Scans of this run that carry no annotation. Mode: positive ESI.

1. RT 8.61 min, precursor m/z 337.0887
97.1012 62
140.0471 69
149.0826 64
152.0072 57
212.9881 100
255.1407 48
277.2766 60
301.9470 50
327.9122 50
335.2195 95

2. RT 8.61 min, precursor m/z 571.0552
81.0332 5
117.0869 5
157.1286 4
175.1371 6
186.1240 4
244.1452 4
300.2933 5
343.7778 4
568.5677 9
571.0553 100

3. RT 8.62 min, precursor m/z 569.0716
81.0308 67
158.9550 100
197.1360 52
233.1720 50
242.9423 53
300.2939 67
425.7298 50
486.5454 58
502.4054 52
561.2890 55

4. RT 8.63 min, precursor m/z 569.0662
117.0920 83
158.9631 50
184.8936 61
186.1264 60
252.8806 58
282.2810 65
300.2882 56
301.2950 60
310.3117 100
561.2112 45

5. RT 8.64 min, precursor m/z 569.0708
81.0295 36
117.0906 100
186.1275 79
233.1704 43
244.1673 41
282.2828 46
284.7945 35
305.8683 52
310.3137 44
566.5717 93

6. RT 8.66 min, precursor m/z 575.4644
263.1621 5
295.2352 7
338.1210 6
340.9305 5
342.7779 7
572.0546 10
572.3950 8
573.3624 8
573.4966 6
575.4647 100

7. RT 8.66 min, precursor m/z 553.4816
175.1318 5
237.2309 5
255.2269 9
263.2302 6
281.2491 5
298.3474 10
299.3632 4
550.6284 100
551.3774 7
551.6331 56

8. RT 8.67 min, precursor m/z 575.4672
184.8912 4
186.1255 3
200.9537 4
321.2423 12
571.3843 4
572.0622 8
573.4152 5
573.4590 7
573.5725 3
575.4651 100

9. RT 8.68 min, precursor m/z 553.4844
184.8901 10
219.2103 5
246.2299 5
263.2367 10
273.1895 7
281.2419 10
298.3462 13
550.5535 8
550.6307 100
551.6345 60

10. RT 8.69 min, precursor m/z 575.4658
81.0289 8
117.0905 5
321.2402 9
322.2446 9
504.4438 16
515.8752 6
572.0574 7
573.3984 7
573.4485 14
575.4656 100

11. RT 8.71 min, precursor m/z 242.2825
85.1007 11
109.0687 8
159.0694 7
184.8914 6
200.0936 6
223.1878 6
238.9964 6
242.2861 100

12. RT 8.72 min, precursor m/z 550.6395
82.9431 21
137.1004 25
175.1284 22
278.2220 20
296.3336 28
298.3470 100
299.3535 32
384.7509 20
385.0747 25
548.3289 19

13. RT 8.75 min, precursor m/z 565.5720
117.0911 12
281.2901 15
282.2796 88
283.2854 13
309.3206 12
310.3111 78
327.3367 20
352.8078 16
563.3803 21
565.5667 100

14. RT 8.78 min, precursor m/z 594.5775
236.2363 50
264.2674 100
265.2772 20
282.2792 16
558.5676 14
576.5726 84
577.5765 51
578.5742 13
591.0651 52
591.4257 17

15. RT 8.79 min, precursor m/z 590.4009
117.0931 5
226.9530 3
233.1761 3
264.2681 15
273.1850 4
576.5739 7
587.5483 71
588.5488 31
588.9002 4
590.4014 100

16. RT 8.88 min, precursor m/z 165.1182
83.0423 6
119.9793 14
124.0865 100
125.0855 28
133.0629 10
134.9876 13
137.9863 10
149.0947 14

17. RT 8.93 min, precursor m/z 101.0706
83.0883 11
101.0703 100

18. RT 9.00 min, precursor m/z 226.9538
90.9071 14
90.9763 100
91.9800 6
111.0799 6
118.9659 8
120.9764 7
140.9938 6
158.9642 30
163.9658 7
188.1185 7

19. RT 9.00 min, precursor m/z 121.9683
80.9310 12
89.0906 23
121.9654 100

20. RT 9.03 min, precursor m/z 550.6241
85.1038 2
105.1101 1
216.9227 3
282.2794 2
296.3276 2
298.3479 10
299.3477 3
315.0015 1
398.9807 1
550.6290 100

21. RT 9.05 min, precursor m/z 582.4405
93.0735 8
190.9051 7
245.2215 6
263.2392 10
283.2653 10
285.2358 7
299.1459 7
579.6627 8
580.5385 9
582.4410 100

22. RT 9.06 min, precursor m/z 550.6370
140.0699 2
158.9613 2
184.8883 4
212.0368 5
298.3492 7
299.3515 2
383.0097 1
384.7384 2
505.0948 2
550.6293 100

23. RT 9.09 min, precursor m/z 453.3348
107.9635 10
184.1329 12
187.0358 82
247.0899 10
284.8157 15
285.8160 10
407.9986 11
408.4152 11
436.4176 13
453.3283 100

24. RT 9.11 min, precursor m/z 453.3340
90.9747 15
125.0222 8
137.9415 7
166.1285 13
187.0420 41
255.0850 8
409.3861 7
435.1476 6
447.8202 7
453.3308 100

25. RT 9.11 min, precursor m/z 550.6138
109.0993 19
135.0900 17
203.0273 17
226.9615 24
251.2516 36
298.3468 100
356.8204 26
531.4915 33
544.3920 17
547.3705 40

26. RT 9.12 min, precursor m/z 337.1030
152.0102 6
169.0296 5
255.2726 4
267.1518 4
281.1296 3
291.2376 2
327.8718 3
335.1505 6
335.2174 12
337.1047 100

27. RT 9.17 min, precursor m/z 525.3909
184.8873 6
190.9026 34
191.9049 10
245.1499 28
325.2130 35
326.2216 10
327.2161 9
522.5916 35
523.6014 28
525.3920 100

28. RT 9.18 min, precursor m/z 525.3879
184.8865 14
190.9035 44
208.9122 10
245.1483 34
246.1551 9
325.2113 39
326.2121 16
522.5992 42
523.6004 36
525.3935 100

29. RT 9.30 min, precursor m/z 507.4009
129.0930 11
152.1158 7
207.0965 8
226.9563 9
368.7921 7
487.8256 8
504.2797 9
505.3329 23
505.3700 18
507.4055 100

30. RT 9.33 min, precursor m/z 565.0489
226.9520 23
264.2694 100
265.2715 36
283.2859 16
310.3085 15
526.5064 14
544.5129 63
545.5127 34
563.3704 18
565.0439 24

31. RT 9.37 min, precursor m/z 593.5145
90.9758 15
258.8910 13
263.2346 15
313.2752 100
314.2772 19
337.2722 23
338.2804 15
575.5052 68
576.5060 19
593.5196 87

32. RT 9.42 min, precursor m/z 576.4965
125.0960 86
151.1156 78
176.1426 89
191.0714 89
200.1174 72
233.0354 83
300.2052 81
365.1782 94
495.7509 89
528.4880 100

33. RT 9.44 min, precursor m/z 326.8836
90.9760 100
158.9624 72
190.9684 5
208.9232 7
223.9473 6
237.1241 9
261.8661 6
270.0569 6
286.3185 6
325.1768 5

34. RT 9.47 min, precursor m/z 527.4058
158.9640 12
190.9028 14
226.9449 16
245.1481 47
250.2563 26
251.2597 11
327.2274 75
328.2330 21
506.5014 14
527.4070 100

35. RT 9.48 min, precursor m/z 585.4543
83.0860 11
111.1126 11
125.1334 13
245.2276 11
264.2725 17
303.2368 13
305.2444 14
527.4036 11
583.3188 10
585.4521 100

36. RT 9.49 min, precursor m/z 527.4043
128.1561 4
158.9636 3
245.1474 19
246.1494 7
327.2268 36
328.2340 14
329.2323 4
506.4885 4
525.8626 3
527.4039 100

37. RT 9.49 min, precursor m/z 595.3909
146.9108 13
230.8971 14
245.1464 32
246.1652 12
313.2750 10
327.2238 42
527.3975 100
528.4139 28
593.2104 10
595.3881 34

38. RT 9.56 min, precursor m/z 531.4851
90.9775 24
111.1136 8
158.9644 24
226.9531 84
227.9576 7
284.8063 7
296.9947 8
362.9686 6
528.4286 6
531.4897 100

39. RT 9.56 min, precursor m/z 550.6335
90.9775 1
158.9902 2
216.9220 2
248.2370 1
281.2460 1
296.3300 1
298.3459 12
431.9149 1
547.4448 2
550.6301 100

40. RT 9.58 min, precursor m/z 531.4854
90.9762 5
158.9657 2
160.9662 2
208.9106 2
226.9528 11
263.2428 3
277.1771 2
457.2325 2
529.3787 3
531.4870 100

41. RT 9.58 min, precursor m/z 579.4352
216.9226 13
226.9505 9
252.8728 9
299.1702 9
299.1984 36
300.1961 9
325.2120 51
437.2096 10
514.9804 11
579.4348 100

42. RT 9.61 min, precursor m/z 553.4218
216.9250 4
218.9287 3
273.1773 9
274.1830 4
298.3487 7
325.2092 16
326.2156 4
550.6279 100
551.6329 58
553.4221 29

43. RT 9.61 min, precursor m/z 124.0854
83.0604 3
86.0648 1
103.8925 1
107.0584 1
124.0866 100

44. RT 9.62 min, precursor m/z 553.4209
216.9209 2
273.1800 9
274.1833 5
298.3445 8
299.3492 5
325.2104 24
326.2173 5
550.6286 100
551.6313 51
553.4189 74

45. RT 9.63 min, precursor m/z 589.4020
80.9481 14
226.9529 23
273.1871 13
352.8092 16
368.9451 13
531.4442 20
553.4247 74
554.4186 17
555.4278 14
587.5444 100

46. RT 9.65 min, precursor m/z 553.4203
226.9550 3
273.1800 7
298.3479 14
299.3484 3
325.2103 11
326.2124 3
550.6277 100
551.5388 4
551.6321 61
553.4195 45

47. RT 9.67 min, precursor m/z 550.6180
90.9754 13
193.0825 18
243.9582 17
273.1772 22
296.3326 24
298.3465 100
308.2028 14
325.2064 50
407.2486 14
463.0097 15

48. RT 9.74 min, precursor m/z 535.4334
236.2386 6
252.2689 12
264.2680 100
265.2735 13
282.2794 14
502.4991 9
503.5040 4
520.5098 50
521.5131 9
535.4330 11

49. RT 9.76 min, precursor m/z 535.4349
236.2395 3
252.2659 10
256.2655 2
264.2687 100
265.2702 12
282.2785 14
502.5013 5
520.5107 53
521.5124 8
535.4329 6

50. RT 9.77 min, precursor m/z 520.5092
252.2694 13
253.2612 6
256.2704 5
264.2672 100
265.2686 40
282.2787 31
283.3447 6
502.4905 13
503.5079 5
520.5055 74

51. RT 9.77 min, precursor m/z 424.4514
90.9764 16
105.0042 6
123.0401 6
179.1084 6
200.1723 5
200.1974 7
220.0340 6
290.9337 5
297.8463 6
424.4532 100

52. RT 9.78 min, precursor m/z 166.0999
83.0621 3
120.0790 4
124.0867 64
124.9137 2
125.0790 4
148.0855 6
149.1088 3
150.0659 3
166.0975 100

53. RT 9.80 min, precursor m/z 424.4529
90.9751 11
142.1577 2
195.1127 2
218.9128 3
286.9873 4
320.9145 3
349.1984 3
422.1221 3
422.2467 4
424.4540 100

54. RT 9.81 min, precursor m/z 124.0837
123.0556 1
123.0925 13
123.9638 4
124.0176 1
124.0378 2
124.0867 100

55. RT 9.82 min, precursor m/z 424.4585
90.9772 13
186.1794 7
193.0881 6
227.9554 8
237.1103 6
362.2412 7
365.2153 9
380.9355 6
422.2322 9
424.4526 100

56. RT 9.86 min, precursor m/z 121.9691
121.0753 9
121.9426 6
121.9675 100
122.0836 22

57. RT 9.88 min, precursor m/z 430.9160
90.9786 9
158.9664 23
163.0375 9
164.0370 8
226.9512 100
428.2571 7
428.3044 15
429.2802 31
429.3209 22
429.3805 7

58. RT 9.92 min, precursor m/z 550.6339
298.3473 12
299.3524 2
400.3072 1
451.9100 1
492.8445 1
498.7747 1
530.5381 2
540.4778 1
547.3385 2
550.6287 100

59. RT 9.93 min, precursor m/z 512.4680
113.0958 21
191.1147 20
237.1116 23
303.1885 18
339.1848 18
360.3530 26
409.3939 19
492.5257 21
510.3561 19
512.4698 100

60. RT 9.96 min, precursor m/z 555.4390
87.0437 12
218.0395 11
327.2265 14
328.2329 19
551.6292 31
552.6388 66
553.3418 34
553.6442 13
553.8435 13
555.4365 100

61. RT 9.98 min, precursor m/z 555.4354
218.9190 6
273.1778 17
274.1866 7
327.2245 31
551.6428 8
552.6367 35
553.3459 26
553.6212 8
553.8566 11
555.4360 100

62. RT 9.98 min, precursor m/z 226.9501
90.9769 100
105.0450 4
116.9724 12
117.9782 5
119.9764 6
158.9644 60
169.0874 4
171.0926 5
179.9741 4
180.9829 4

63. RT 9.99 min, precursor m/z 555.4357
273.1799 25
327.2296 35
328.2301 6
551.6204 5
552.6305 9
553.3405 7
553.4178 3
553.6375 4
553.8488 6
555.4361 100

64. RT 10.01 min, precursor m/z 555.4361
273.1821 17
274.1821 5
301.2169 2
327.1753 1
327.2290 31
328.2301 11
552.6312 10
553.3481 4
553.8474 3
555.4361 100

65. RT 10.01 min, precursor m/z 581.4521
299.1977 33
300.1999 8
327.2276 66
328.2272 14
343.1210 10
467.9216 8
578.6602 22
579.3696 9
579.6809 17
581.4487 100

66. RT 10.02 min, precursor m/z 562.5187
158.9642 20
226.9436 11
527.4958 12
559.3766 24
559.4751 64
559.5106 66
560.3558 19
560.4787 40
560.5193 29
562.5140 100

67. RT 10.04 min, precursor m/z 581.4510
87.0413 10
275.8792 7
299.1985 47
327.2262 41
328.2311 12
339.7077 6
556.8472 7
578.6283 10
579.6665 10
581.4510 100

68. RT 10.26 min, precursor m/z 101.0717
83.0842 4
101.0712 100

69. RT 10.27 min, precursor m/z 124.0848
82.0628 1
83.0615 1
124.0869 100

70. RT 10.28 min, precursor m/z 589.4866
99.0807 7
216.9155 8
291.1458 7
347.3498 9
385.0997 9
498.9979 7
529.5176 10
586.4944 77
587.4856 21
587.5466 100

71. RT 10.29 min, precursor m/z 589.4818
87.9750 8
187.1493 8
211.2009 11
299.1337 8
308.2267 7
586.4898 25
587.3676 7
587.4562 9
587.5468 86
589.4838 100

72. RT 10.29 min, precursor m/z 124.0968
83.0613 57
98.8976 59
107.0599 100
109.1054 53

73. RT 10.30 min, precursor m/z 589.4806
170.0352 7
235.1766 7
403.2027 7
584.0750 6
585.8996 8
586.4846 6
587.3358 11
587.4367 10
587.5504 76
589.4827 100

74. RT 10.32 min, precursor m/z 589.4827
141.0527 4
226.9522 4
245.2331 5
270.1461 5
301.1297 5
368.1160 6
586.4606 5
586.4940 10
587.5505 47
589.4786 100

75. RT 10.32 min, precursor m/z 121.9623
121.0811 6
121.9398 4
121.9665 100
122.0697 22
122.0948 31

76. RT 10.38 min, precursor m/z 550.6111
101.0739 11
137.1462 7
298.3464 100
299.3493 23
305.1691 7
313.2776 7
404.0375 7
469.8731 9
547.3201 8
548.3528 8

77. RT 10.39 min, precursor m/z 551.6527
165.8055 10
282.2773 9
297.3410 10
298.3132 15
298.3479 100
299.3489 14
300.3542 9
322.2476 10
396.9256 10
441.1579 10

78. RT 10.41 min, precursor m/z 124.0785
83.0611 100
87.8815 20

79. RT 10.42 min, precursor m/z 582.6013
213.9808 12
226.9507 9
263.9582 15
282.2794 100
283.2859 17
299.2988 10
399.9387 15
537.5351 78
538.5355 38
579.6541 13

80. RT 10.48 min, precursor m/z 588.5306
203.1066 4
216.9214 4
226.9482 10
255.9386 4
294.9444 6
408.8963 5
452.1574 4
585.4484 6
586.4946 7
588.5394 100

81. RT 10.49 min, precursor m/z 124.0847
83.0603 2
115.9688 1
124.0869 100

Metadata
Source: Homo sapiens
Mass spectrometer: impact
Extract: ethanol-water (9:1)
Material: feces
Time: day 0
Clinical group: healthy
Method: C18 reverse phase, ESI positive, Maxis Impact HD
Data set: Malawi Legume Study
Tags: Stool, metabolomics
